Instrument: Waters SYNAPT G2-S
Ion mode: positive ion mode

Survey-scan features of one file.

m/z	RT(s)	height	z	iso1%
194.925	18	2.9e2	-	-
268.946	35	2.1e3	-	-
171.148	35	8.7e2	-	-
219.046	44	1.4e3	-	-
332.093	44	1.3e3	-	-
172.095	48	2.0e3	-	-
211.142	48	2.0e3	-	-
186.075	48	1.9e3	-	-
159.075	48	1.9e3	-	-
255.095	48	1.7e3	-	-
204.084	48	1.7e3	-	-
200.090	48	1.5e3	-	-
142.938	52	2.1e3	-	-
173.054	52	2.1e3	-	-
154.061	52	1.1e3	-	-
186.991	56	8.0e2	-	-
173.959	56	6.5e2	-	-
128.043	56	4.1e2	-	-
180.051	61	2.2e3	-	-
349.136	61	1.6e3	-	-
197.004	61	1.4e3	-	-
230.080	61	1.2e3	-	-
111.007	61	9.2e2	-	-
354.126	61	8.3e2	-	-
331.128	61	8.0e2	-	-
222.073	61	7.8e2	-	-
271.105	61	5.6e2	-	-
376.108	61	4.8e2	-	-
145.965	61	4.5e2	-	-
163.085	64	1.4e3	-	-
264.973	64	1.3e3	-	-
168.028	64	1.2e3	-	-
229.096	64	1.0e3	-	-
124.990	64	9.5e2	-	-
240.083	64	8.9e2	-	-
230.101	69	2.2e3	-	-
303.069	69	1.9e3	-	-
213.122	69	1.6e3	-	-
230.137	69	1.5e3	-	-
199.020	69	1.5e3	-	-
